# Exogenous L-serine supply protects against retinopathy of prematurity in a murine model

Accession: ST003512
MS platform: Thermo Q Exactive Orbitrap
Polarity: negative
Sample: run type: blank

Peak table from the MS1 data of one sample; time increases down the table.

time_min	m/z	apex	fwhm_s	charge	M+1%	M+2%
8.05	136.862	5.9e3	63	-	-	-
8.07	75.007	1.4e4	14	-	-	-
8.07	137.985	8.3e3	11	-	-	-
8.07	246.098	7.6e3	70	-	-	-
8.07	78.386	7.1e3	33	-	-	-
8.09	72.992	1.6e4	8	-	-	-
8.09	129.044	6.1e3	18	-	-	-
8.09	74.023	5.7e3	9	-	-	-
8.11	341.205	6.6e3	41	-	-	-
8.11	259.094	6.5e3	18	-	-	-
8.11	172.999	6.3e3	17	-	-	-
8.11	87.007	6.3e3	45	-	-	-
8.11	197.996	5.9e3	42	-	-	-
8.11	235.169	5.8e3	18	-	-	-
8.11	153.029	5.7e3	26	-	-	-
8.14	238.899	6.6e3	40	-	-	-
8.14	164.034	5.7e3	35	-	-	-
8.16	206.836	7.1e3	19	-	-	-
8.16	358.879	5.9e3	18	-	-	-
8.16	286.911	5.8e3	7	-	-	-
8.18	106.059	3.0e4	18	-	-	-
8.18	199.036	2.0e4	12	-	-	-
8.18	107.055	1.3e4	19	-	-	-
8.20	94.996	2.4e4	34	-	-	-
8.20	172.997	9.5e3	37	-	-	-
8.23	304.927	7.3e3	63	-	-	-
8.25	174.961	1.5e4	95	-	-	-
8.25	207.028	7.8e3	11	-	-	-
8.27	132.866	2.4e4	164	-	-	-
8.27	143.035	1.5e4	30	-	-	-
8.27	188.093	1.4e4	20	-	-	-
8.27	79.029	1.0e4	38	-	-	-
8.27	238.083	8.8e3	16	-	-	-
8.27	215.067	8.4e3	44	-	-	-
8.27	244.083	8.3e3	44	-	-	-
8.27	217.072	7.7e3	26	-	-	-
8.27	253.120	7.5e3	12	-	-	-
8.27	203.056	7.3e3	41	-	-	-
8.27	178.080	7.1e3	19	-	-	-
8.27	141.019	7.0e3	34	-	-	-
8.27	316.877	6.9e3	40	-	-	-
8.27	281.114	6.2e3	22	-	-	-
8.27	249.088	6.1e3	10	-	-	-
8.27	112.984	5.8e3	52	-	-	-
8.29	134.863	1.4e4	36	-	-	-
8.29	172.915	1.3e4	30	-	-	-
8.29	206.067	6.8e3	27	-	-	-
8.29	194.008	6.3e3	7	-	-	-
8.32	205.831	3.3e4	67	-	-	-
8.32	227.034	7.0e3	51	-	-	-
8.32	185.867	6.7e3	49	-	-	-
8.32	175.042	5.9e3	53	-	-	-
8.32	168.004	5.7e3	87	-	-	-
8.34	207.829	1.4e4	43	-	-	-
8.34	176.093	7.6e3	11	-	-	-
8.34	87.007	7.0e3	19	-	-	-
8.34	227.067	6.9e3	14	-	-	-
8.34	88.489	6.3e3	31	-	-	-
8.34	100.682	6.2e3	76	-	-	-
8.34	223.797	6.0e3	52	-	-	-
8.34	115.039	5.7e3	42	-	-	-
8.36	225.063	2.1e4	12	-	-	-
8.36	285.798	6.5e3	14	-	-	-
8.39	241.037	7.9e3	12	-	-	-
8.39	84.718	6.8e3	29	-	-	-
8.39	78.385	6.5e3	45	-	-	-
8.41	134.046	1.4e4	14	-	-	-
8.41	186.112	1.2e4	22	-	-	-
8.41	116.049	6.6e3	12	-	-	-
8.41	134.043	5.8e3	69	-	-	-
8.43	106.060	2.4e4	27	-	-	-
8.43	107.055	9.1e3	26	-	-	-
8.43	172.999	7.6e3	25	-	-	-
8.45	217.835	1.8e4	111	-	-	-
8.48	205.866	3.7e4	20	-	-	-
8.48	313.809	1.5e4	14	-	-	-
8.48	130.086	1.2e4	18	-	-	-
8.48	117.000	7.0e3	122	-	-	-
8.50	121.028	2.0e4	11	-	-	-
8.50	226.875	1.8e4	14	-	-	-
8.50	94.996	1.8e4	18	-	-	-
8.50	186.932	1.5e4	12	-	-	-
8.50	315.808	1.3e4	14	-	-	-
8.50	207.864	8.9e3	20	-	-	-
8.50	119.040	5.7e3	15	-	-	-
8.52	109.941	3.6e4	12	-	-	-
8.52	106.020	2.2e4	23	-	-	-
8.52	226.872	1.9e4	14	-	-	-
8.52	228.870	9.3e3	11	-	-	-
8.52	179.056	5.9e3	7	-	-	-
8.54	139.937	1.9e4	14	-	-	-
8.54	71.013	1.6e4	11	-	-	-
8.54	111.936	1.4e4	12	-	-	-
8.54	202.906	6.9e3	11	-	-	-
8.54	226.949	6.0e3	38	-	-	-
8.57	117.019	1.8e4	18	-	-	-
8.57	200.910	1.8e4	14	-	-	-
8.57	150.041	1.3e4	14	-	-	-
8.57	224.929	7.4e3	14	-	-	-
8.57	240.903	5.7e3	8	-	-	-
